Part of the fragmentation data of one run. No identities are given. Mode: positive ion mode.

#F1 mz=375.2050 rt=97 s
95.0514 100
107.0527 180
145.0769 115
147.0910 115
159.0535 118
173.1056 121
175.0912 107
177.0652 154
185.1107 141
201.1076 106
221.0960 124
283.1535 146
291.1422 111
343.1797 215
355.1826 156
373.1539 180
373.1887 999
375.2050 763

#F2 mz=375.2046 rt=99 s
131.0591 113
145.0764 91
147.0531 85
147.0923 121
157.0780 184
199.0925 80
213.1474 84
221.0936 134
243.1218 79
261.1311 204
283.1537 546
285.1717 92
329.1598 125
329.2028 97
343.1793 332
355.1791 120
373.1879 999
375.2050 655

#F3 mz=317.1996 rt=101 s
93.0363 469
105.0394 888
107.0553 862
119.0570 999
131.0578 763
133.0738 901
135.0526 696
143.0597 594
145.0749 862
147.0905 431
149.0716 471
157.0767 487
159.0923 683
161.0733 487
169.0783 563
171.0944 463
173.1097 470
185.1098 443

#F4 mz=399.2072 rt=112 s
115.9298 195
120.9532 45
133.0739 62
157.0740 48
209.0630 46
225.1104 45
239.1635 45
276.9703 45
319.8219 45
332.2049 58
337.1318 47
339.1872 134
341.1968 174
342.2000 56
359.2084 53
397.2080 52
397.2593 56
399.2052 999

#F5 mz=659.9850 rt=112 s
323.1864 136
325.2011 584
326.2065 114
327.2166 254
339.1847 269
340.1847 74
341.1984 999
342.2019 232
343.2118 241
344.2190 65
353.1937 64
355.1785 579
355.2108 198
356.1829 191
356.2170 82
357.1939 872
358.1999 156
359.2074 208

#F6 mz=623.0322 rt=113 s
269.9230 47
289.9308 67
290.9142 36
331.9432 105
351.9485 75
353.9461 39
373.9557 36
393.9628 184
413.9694 119
415.9665 121
455.9823 180
457.9771 50
475.9890 198
477.9847 323
540.0038 891
541.0068 91
558.0141 305
623.0319 999

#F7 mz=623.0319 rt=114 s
269.9224 35
289.9291 45
331.9419 86
351.9505 64
353.9444 35
373.9547 38
393.9630 184
413.9698 116
415.9651 120
455.9840 148
457.9784 47
475.9888 179
477.9847 321
478.9864 39
540.0040 792
541.0063 92
558.0154 273
623.0322 999

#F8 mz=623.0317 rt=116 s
289.9299 63
329.9477 45
331.9437 98
351.9508 71
353.9481 36
373.9545 46
393.9626 181
395.9561 42
413.9695 112
415.9659 125
455.9815 160
457.9792 43
475.9894 186
477.9847 333
540.0032 834
541.0061 85
558.0143 284
623.0312 999

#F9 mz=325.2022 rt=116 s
84.9262 62
95.0536 64
119.0538 68
121.0708 64
131.0577 55
143.0600 83
159.0919 85
309.1285 68
323.1835 220
325.2011 999

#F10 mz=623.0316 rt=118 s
269.9221 50
287.9335 36
289.9301 71
331.9422 101
351.9492 70
353.9477 39
393.9627 187
413.9684 122
415.9656 125
455.9820 170
457.9788 51
475.9884 189
477.9842 313
478.9860 41
540.0031 879
541.0055 91
558.0146 265
623.0312 999

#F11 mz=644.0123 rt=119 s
323.1877 36
324.1857 25
325.2031 999
326.2062 177
327.1858 40
327.2193 457
328.2202 108
339.1823 271
340.1862 45
341.1975 464
342.2025 94
343.2131 130
344.2213 32
345.2395 30
518.0038 25
540.0046 24
602.0270 53
644.0079 70

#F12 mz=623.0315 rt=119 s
287.9333 43
289.9283 61
290.9138 43
291.9255 39
331.9431 95
351.9498 68
393.9626 174
395.9574 38
413.9693 119
415.9659 114
455.9809 151
457.9783 56
475.9888 181
477.9843 293
540.0034 838
541.0059 100
558.0149 263
623.0316 999

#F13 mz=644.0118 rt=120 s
323.1835 62
324.1893 20
325.2037 999
326.2046 177
327.2172 552
328.2229 99
339.1813 168
340.1855 44
341.1580 19
341.1995 400
342.2014 94
343.2091 120
344.1862 21
345.2290 25
357.1915 18
359.2046 23
602.0300 42
644.0125 78

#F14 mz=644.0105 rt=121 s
323.1878 59
324.1864 40
325.2017 999
326.2042 241
327.2177 515
328.2203 139
329.2260 30
338.1680 25
339.1820 264
340.1846 68
341.1983 481
342.2004 152
343.2161 87
344.1812 21
357.1958 72
360.2143 23
602.0183 58
644.0129 112

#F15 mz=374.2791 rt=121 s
84.9942 994
109.0722 116
119.0571 135
143.0595 106
144.0754 151
175.0527 96
177.0692 151
177.1423 263
195.1507 92
231.1223 96
261.1371 97
297.1927 632
343.1734 165
355.1798 144
357.1922 93
372.1779 101
372.2106 95
374.2805 999

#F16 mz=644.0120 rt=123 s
323.1859 63
325.2028 999
326.2075 273
327.2170 538
328.2197 116
329.2503 33
339.1826 359
340.1859 106
341.1985 673
342.2034 112
343.1833 51
343.2129 123
345.2263 59
357.1947 46
358.1956 34
359.2091 54
602.0229 110
644.0127 81

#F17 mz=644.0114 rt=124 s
323.1890 68
325.2025 999
326.2039 254
327.2185 428
328.2221 137
330.1302 26
339.1812 294
340.1859 57
341.1987 454
342.1996 103
343.2141 160
344.2210 33
345.2274 40
357.1915 45
359.2094 25
602.0237 83
622.0192 26
644.0085 136

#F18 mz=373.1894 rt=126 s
95.0539 61
107.0554 130
109.0332 58
120.9500 76
145.0775 91
147.0924 94
153.0681 57
157.0763 64
173.1131 62
193.9456 58
247.9159 113
318.2289 143
329.1557 103
343.1808 142
355.1754 89
357.1956 124
371.1749 213
373.1908 999

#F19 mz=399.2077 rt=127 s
72.9010 45
91.0206 50
105.0419 53
107.0532 45
115.9312 184
133.9450 67
157.0792 47
159.0563 51
198.1655 187
333.9420 45
339.1835 180
341.1974 88
355.1552 45
357.1942 45
371.9626 46
373.1607 50
397.1958 55
399.2061 999

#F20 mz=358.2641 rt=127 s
93.0377 999
105.0408 557
107.0550 776
109.0334 451
117.0398 710
119.0573 592
121.0716 811
131.0572 513
141.0432 539
142.0492 456
157.0755 495
159.0919 675
163.0878 579
187.0882 508
197.1129 469
253.1768 526
356.2077 513
358.2654 697

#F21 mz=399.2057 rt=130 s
115.9302 267
133.9421 66
135.0543 63
148.9864 81
150.9846 68
198.1629 146
207.0390 60
209.1119 66
281.1725 75
331.9409 65
339.1801 127
341.1979 208
343.1483 68
355.9513 75
357.1938 108
371.9544 68
397.1936 82
399.2045 999

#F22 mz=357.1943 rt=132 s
91.0216 26
93.0386 27
95.0517 24
105.0396 63
107.0530 54
119.0553 68
133.0718 36
143.0595 24
145.0767 92
147.0929 59
159.0569 32
169.0787 41
173.0730 26
175.0902 27
183.0939 24
251.0480 29
355.1810 157
357.1936 999

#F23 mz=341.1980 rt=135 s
84.9302 64
102.0083 64
119.0558 67
121.0728 79
123.0525 83
125.0693 64
131.0559 77
139.0834 49
147.0898 51
151.0874 59
173.0757 59
185.0271 53
187.0877 47
188.0720 69
189.0883 50
329.1087 45
339.1836 371
341.1991 999

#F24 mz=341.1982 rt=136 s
93.0381 64
119.0573 54
145.0761 66
157.0753 61
159.0898 73
171.0988 73
173.1095 107
175.0911 72
185.1080 60
187.1249 59
209.1142 51
214.8917 59
230.9018 52
339.1806 351
341.1983 999

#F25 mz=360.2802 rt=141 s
95.0531 364
98.0275 602
105.0391 797
107.0526 546
109.0712 483
119.0564 761
121.0731 478
133.0741 904
135.0901 406
145.0754 819
157.0762 770
159.0909 489
161.0737 364
161.1090 377
171.0936 999
185.1102 446
344.2455 349
358.1981 602

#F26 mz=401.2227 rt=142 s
81.0353 30
107.0538 52
115.9314 61
119.0566 35
121.0715 35
125.0675 36
133.0732 31
133.9418 108
145.0771 31
185.1066 30
288.0898 31
339.1801 73
341.1968 127
343.2118 29
359.2125 33
361.2263 30
399.2061 145
401.2219 999

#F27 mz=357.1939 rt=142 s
95.0506 58
105.0383 39
107.0552 52
119.0575 39
133.0745 85
145.0741 70
147.0899 50
157.0795 59
181.0816 56
183.0922 85
185.1131 41
195.0975 85
197.1126 72
211.1294 41
249.0711 37
339.1810 49
355.1814 191
357.1943 999

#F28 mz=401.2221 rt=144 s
81.0357 35
107.0555 78
115.9295 60
145.0774 43
173.0277 33
235.0778 33
269.1404 32
273.1066 31
295.9434 32
339.1784 38
341.1652 37
341.1992 316
342.2018 64
383.2147 34
395.9664 33
399.1429 35
399.2054 483
401.2230 999

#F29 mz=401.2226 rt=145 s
115.9294 157
133.0736 87
133.9428 65
134.9824 47
145.0753 52
164.0586 47
185.1100 48
188.0205 76
194.9120 44
339.1513 43
339.1821 80
341.1984 238
342.2018 63
343.2129 100
357.1900 60
371.1371 48
399.2076 517
401.2218 999

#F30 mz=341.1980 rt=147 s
119.0566 58
121.0730 52
125.0720 45
131.0609 46
145.0750 109
149.0218 50
157.0780 57
159.0940 59
163.0866 45
169.0793 46
171.0964 73
181.0789 68
187.1238 46
246.9789 54
323.1890 75
331.2113 46
339.1827 244
341.1957 999

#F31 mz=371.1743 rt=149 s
105.0380 105
143.0587 122
145.0732 139
163.0458 114
173.0338 123
213.1075 115
229.9122 127
247.9168 202
325.1286 726
326.1332 110
329.1634 112
329.1989 117
331.9453 112
341.1605 124
355.1763 326
369.1563 188
369.1882 148
371.1740 999

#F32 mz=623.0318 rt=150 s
289.9284 46
331.9424 76
351.9512 65
373.9553 37
393.9630 154
413.9701 95
415.9678 94
455.9813 148
457.9799 49
475.9893 172
477.9848 298
540.0036 800
541.0042 84
558.0147 258
623.0319 999

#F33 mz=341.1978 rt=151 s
99.0459 45
107.0545 85
119.0595 78
121.0356 44
121.0720 90
135.0528 44
135.0874 48
147.0901 57
155.0607 41
157.0741 58
161.0703 43
161.1061 49
163.0499 44
163.1284 65
169.0758 41
173.0717 43
339.1840 288
341.1979 999

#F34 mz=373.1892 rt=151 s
107.0543 120
119.0563 93
133.0739 69
161.0723 58
171.0952 100
175.0858 65
183.0944 66
195.0959 71
229.9107 60
313.9235 62
325.1319 60
329.1633 78
331.1826 62
341.1665 68
343.1837 77
371.1714 298
371.2146 82
373.1887 999

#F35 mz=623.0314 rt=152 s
287.9335 43
289.9301 60
290.9136 42
331.9428 104
333.9383 34
351.9507 67
393.9627 170
395.9583 36
413.9698 126
415.9662 109
455.9822 155
457.9781 52
475.9894 196
477.9849 338
540.0040 838
541.0070 91
558.0140 268
623.0316 999

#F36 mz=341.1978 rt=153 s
93.0372 54
95.0161 48
107.0565 83
119.0580 95
133.0734 94
140.0438 51
143.0579 52
145.0458 44
147.0542 51
149.1059 58
153.0410 48
159.0932 48
161.1067 59
169.0755 51
175.0901 58
215.1225 57
339.1837 318
341.1973 999

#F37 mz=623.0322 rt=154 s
269.9223 38
289.9298 50
290.9141 43
331.9419 89
351.9486 74
373.9545 42
393.9626 190
413.9696 132
415.9654 122
455.9823 160
457.9787 57
475.9893 199
477.9849 314
478.9814 38
540.0034 876
541.0057 95
558.0142 287
623.0314 999

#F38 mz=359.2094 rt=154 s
91.0236 38
95.0534 37
105.0402 36
107.0543 43
119.0570 44
121.0722 57
123.0508 33
143.0590 42
157.0772 68
159.0947 68
161.1092 32
169.0785 38
171.0927 56
183.0956 51
197.1107 45
341.1997 45
357.1956 458
359.2101 999

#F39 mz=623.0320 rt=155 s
269.9214 42
289.9296 55
290.9138 43
331.9421 115
333.9385 42
351.9503 73
393.9634 193
413.9702 119
415.9669 123
455.9822 164
457.9792 55
475.9894 203
477.9850 355
478.9859 47
540.0035 892
541.0054 102
558.0143 277
623.0312 999

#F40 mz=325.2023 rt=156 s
105.0406 43
109.0692 45
122.9880 42
131.0564 55
159.0530 44
165.0124 51
173.1108 44
199.0925 51
200.1243 42
213.0431 52
223.0890 50
241.0547 55
246.8694 45
262.9108 49
323.1875 222
325.2021 999

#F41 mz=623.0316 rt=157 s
289.9295 53
309.9403 39
331.9436 99
351.9499 83
393.9628 206
395.9566 43
413.9693 141
415.9655 115
455.9821 179
457.9789 48
475.9884 213
477.9847 342
478.9868 44
540.0039 899
541.0072 90
558.0156 273
559.0176 41
623.0312 999

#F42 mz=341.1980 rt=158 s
79.0196 62
107.0529 69
109.0705 59
119.0567 67
124.0844 48
133.0724 110
143.0584 54
145.0750 108
147.0914 67
151.0872 94
157.0789 80
167.0653 50
176.0948 65
282.2068 50
291.1298 51
299.1910 65
339.1819 325
341.1977 999

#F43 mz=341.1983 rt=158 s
91.0199 40
95.0539 48
105.0390 70
107.0539 59
119.0559 88
121.0746 58
123.0513 86
133.0745 36
145.0785 42
149.0682 53
157.0779 94
159.0927 42
161.0708 41
169.0782 92
171.0902 60
183.0932 53
339.1848 215
341.1973 999

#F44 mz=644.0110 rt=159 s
323.1869 89
325.2026 999
326.2060 164
327.2176 319
328.2230 64
329.1590 31
331.1667 23
339.1817 706
340.1867 185
341.1984 510
342.2004 119
343.2128 277
344.2170 68
345.2287 68
357.2011 23
359.2069 31
602.0181 87
644.0110 84

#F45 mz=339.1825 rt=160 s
95.0173 62
105.0387 84
107.0548 67
119.0570 55
121.0721 81
131.0580 62
133.0734 81
135.0536 54
145.0751 81
149.0718 77
151.0860 171
157.0782 65
159.0933 86
161.0745 50
171.0938 50
197.1123 54
301.2006 63
339.1823 999

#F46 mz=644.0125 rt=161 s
323.1881 72
324.1907 32
325.1590 25
325.2029 700
326.2064 201
327.1767 47
327.2186 202
328.2255 48
339.1828 999
340.1850 265
341.1971 359
342.2012 60
343.1726 28
343.2115 67
357.1947 28
373.1875 21
602.0276 28
644.0083 54

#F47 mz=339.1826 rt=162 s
91.0213 76
93.0365 64
107.0551 48
109.0332 43
117.0389 48
119.0564 98
121.0718 47
123.0883 55
131.0578 42
133.0741 46
143.0588 42
145.0770 68
151.0854 47
159.0927 91
163.0893 60
173.1099 70
185.1121 64
339.1824 999

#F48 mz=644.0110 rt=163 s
251.1327 32
323.1891 78
325.2020 999
326.2077 213
327.2164 297
328.2209 109
329.2282 35
339.1823 840
340.1862 196
341.1978 492
342.2005 157
343.1750 42
343.2129 232
345.2313 37
357.1946 68
602.0240 86
622.0224 47
644.0124 104

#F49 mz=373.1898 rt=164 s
105.0377 90
121.0724 132
143.0587 61
149.0327 70
173.0729 68
183.0991 78
189.0681 67
197.1116 67
255.1964 61
273.1336 94
316.2168 147
318.2313 113
329.1593 58
341.1678 85
355.1779 155
357.1955 55
371.1745 573
373.1894 999

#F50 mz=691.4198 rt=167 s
339.1829 12
341.1969 18
355.1785 44
356.1827 12
357.1940 999
358.1969 215
359.2073 113
360.2119 19
361.2258 12
373.1882 29
375.2045 14

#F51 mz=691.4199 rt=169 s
325.2051 11
339.1838 25
341.1981 38
343.2113 13
355.1785 132
356.1837 28
357.1940 999
358.1974 225
359.2088 279
360.2138 39
361.2261 18
371.1738 25
373.1891 72
374.1946 18
375.2060 29
389.1889 11

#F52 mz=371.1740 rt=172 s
145.0749 78
173.1083 79
187.0505 76
201.0666 95
237.1110 91
243.1195 124
257.0986 149
271.1129 80
327.1455 163
339.1481 338
340.1536 80
341.1596 77
353.1606 92
353.9491 94
354.1674 87
355.1811 160
369.1582 247
371.1744 999

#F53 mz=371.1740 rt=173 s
120.9499 104
121.0724 107
133.0743 109
143.0587 89
145.0758 144
147.0925 107
201.0663 88
243.1225 189
247.9135 84
271.1153 86
297.9791 91
311.9340 92
327.1477 152
327.2157 98
355.1766 83
369.1568 160
369.3168 89
371.1741 999

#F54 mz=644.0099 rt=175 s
252.2648 22
313.1961 22
323.1897 100
325.2018 999
326.2053 244
327.2181 437
328.2221 83
339.1835 377
340.1861 119
341.1983 848
342.2043 183
343.2131 196
344.2237 32
345.2343 52
357.1931 32
359.1960 31
602.0214 48
644.0135 75

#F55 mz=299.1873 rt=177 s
91.0215 688
93.0363 666
105.0390 820
107.0552 831
119.0559 696
131.0576 999
133.0739 663
135.0536 445
143.0583 618
145.0747 964
147.0908 534
157.0769 827
159.0929 885
161.0724 467
169.0779 491
171.0933 572
173.1088 587
183.0949 633

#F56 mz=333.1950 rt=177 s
105.0393 999
107.0554 485
119.0567 753
121.0731 548
131.0589 771
133.0735 803
135.0545 377
135.0891 400
143.0591 649
145.0761 507
147.0557 599
147.0910 422
149.0700 463
157.0752 677
159.0937 765
171.0945 635
173.0739 403
197.1117 419

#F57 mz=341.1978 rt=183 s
91.0223 30
95.0186 29
105.0391 42
107.0567 71
119.0565 36
121.0719 59
133.0718 34
135.0900 40
145.0753 33
161.0694 34
171.0957 40
183.0960 35
197.1108 32
211.0471 28
323.1842 64
325.1981 36
339.1826 156
341.1983 999

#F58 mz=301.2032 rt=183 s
93.0371 557
105.0386 676
107.0549 999
109.0711 404
119.0565 947
121.0731 719
131.0580 423
133.0743 761
135.0529 502
135.0893 456
143.0592 335
145.0751 733
147.0913 562
157.0767 458
159.0928 519
169.0784 324
171.0943 376
173.1097 500

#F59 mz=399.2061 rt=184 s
93.0374 81
97.0323 89
119.0576 105
133.0753 104
133.9420 89
135.0884 71
145.0738 71
149.0712 95
157.0766 86
173.0733 115
339.1848 132
341.1977 701
342.1998 98
357.1964 123
359.1813 75
383.1778 93
397.1914 131
399.2062 999

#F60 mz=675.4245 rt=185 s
325.2016 76
339.1847 163
340.1876 40
341.1984 421
342.2014 116
343.2130 151
344.2170 28
349.2276 26
355.1782 394
356.1817 92
357.1939 999
358.1984 223
359.2089 387
360.2113 64
361.2261 57
371.1741 52
373.1901 57
375.2054 78

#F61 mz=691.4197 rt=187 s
339.1826 101
340.1858 26
341.1974 256
342.2041 49
343.2140 75
353.1617 20
355.1783 181
356.1813 43
357.1939 999
358.1968 222
359.2098 491
360.2139 66
361.2216 34
371.1762 53
372.1773 24
373.1892 130
374.1919 34
375.2036 80

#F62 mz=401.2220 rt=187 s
105.0375 76
107.0537 95
115.9308 198
119.0555 98
131.0598 79
133.0732 125
133.9428 89
143.0576 105
145.0749 121
159.0927 76
339.1519 106
339.1826 186
341.1972 425
343.2121 202
357.1848 120
367.1482 107
399.2073 999
401.2227 734

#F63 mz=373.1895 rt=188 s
133.0750 21
159.0920 24
229.0653 42
229.1027 56
255.0848 28
272.1221 22
285.0963 22
313.1268 42
313.1674 25
315.1446 44
327.1456 999
328.1487 158
329.1515 28
341.1620 300
342.1650 51
355.1781 64
371.1735 95
373.1893 421

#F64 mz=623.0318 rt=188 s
287.9337 40
289.9310 51
290.9138 38
331.9423 80
351.9487 59
353.9480 50
393.9619 179
413.9698 94
415.9662 115
455.9826 143
457.9779 44
475.9887 182
477.9849 303
540.0038 842
541.0050 79
558.0142 269
623.0317 999

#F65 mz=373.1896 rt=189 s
147.0170 24
188.0231 24
190.0746 27
229.0665 42
229.1009 55
255.0840 27
257.0988 40
285.0964 61
313.1284 46
315.1450 30
327.1451 999
328.1499 160
329.1512 35
341.1618 344
342.1657 55
355.1797 26
371.1726 41
373.1893 292

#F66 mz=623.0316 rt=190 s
269.9224 37
289.9287 49
291.9259 43
331.9417 85
351.9509 68
353.9448 40
393.9632 158
413.9706 112
415.9652 109
455.9818 156
457.9786 47
475.9894 155
477.9854 317
540.0037 827
541.0054 84
558.0140 255
623.0317 999

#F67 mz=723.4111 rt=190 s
272.1237 40
327.1459 185
328.1492 59
341.1619 60
341.1986 34
355.1784 41
357.1926 128
358.2008 34
359.2100 92
371.1741 156
372.1809 31
373.1902 999
374.1921 232
375.2037 169
376.2066 38
387.1666 34
389.1831 54
403.2391 29

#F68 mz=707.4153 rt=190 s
327.1459 208
328.1483 46
341.1601 47
341.1990 49
343.2109 30
355.1795 203
356.1823 57
357.1935 927
358.1957 211
359.2100 639
360.2123 125
361.2211 42
371.1738 135
372.1782 27
373.1895 999
374.1932 220
375.2032 161
389.1848 30

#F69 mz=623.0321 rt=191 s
289.9291 39
331.9415 73
351.9506 51
393.9622 155
413.9709 111
415.9650 112
455.9835 140
457.9763 38
475.9891 162
477.9843 285
540.0038 792
541.0054 90
558.0140 243
623.0314 999

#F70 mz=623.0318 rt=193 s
289.9288 57
290.9156 36
331.9427 96
351.9506 74
353.9461 43
393.9633 215
395.9595 39
413.9695 117
415.9667 111
455.9824 158
457.9789 59
475.9887 206
477.9847 333
540.0033 890
541.0067 105
558.0146 288
559.0175 36
623.0317 999

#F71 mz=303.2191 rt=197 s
91.0220 358
93.0369 574
95.0531 472
105.0391 699
107.0549 861
109.0716 392
119.0565 999
121.0727 575
131.0581 464
133.0741 821
135.0898 448
145.0754 661
147.0909 699
157.0768 507
159.0928 883
171.0936 419
173.1101 416
185.1096 386

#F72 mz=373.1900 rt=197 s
203.0835 359
243.0818 216
243.1177 127
257.1353 266
273.1320 999
274.1361 145
275.1440 105
285.1334 103
301.1325 109
313.1286 500
327.1456 969
327.1798 303
328.1530 151
341.1609 417
342.1653 132
355.1772 241
371.1739 247
373.1897 861

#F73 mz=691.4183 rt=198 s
273.1323 13
327.1458 16
339.1828 94
340.1865 19
341.1976 281
342.2016 56
343.2131 52
355.1779 304
356.1816 107
357.1940 999
358.1977 190
359.2084 166
360.2132 35
361.2249 14
371.1704 17
373.1896 134
374.1947 20
375.2041 16

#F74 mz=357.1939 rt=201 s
81.0371 15
93.0374 23
105.0375 17
121.0729 18
133.0724 25
145.0751 29
147.0906 19
159.0549 18
159.0932 30
171.0941 15
183.0950 20
185.1110 17
211.1287 15
325.1664 15
339.1812 109
341.1936 20
355.1776 244
357.1934 999

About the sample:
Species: Sarcophyton glaucum
MS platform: maXis
This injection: material: soft coral crude extract; strain: S. glaucum clade F; setting: Short Drop-Off; method: C18 reverse phase, ESI positive, maXis; extract: dichloromethane-methanol (1:1); latitude and longitude as deposited: 7.27 N, 134.53 E
Dataset: Sarcophyton coral samples from Palau
Accession: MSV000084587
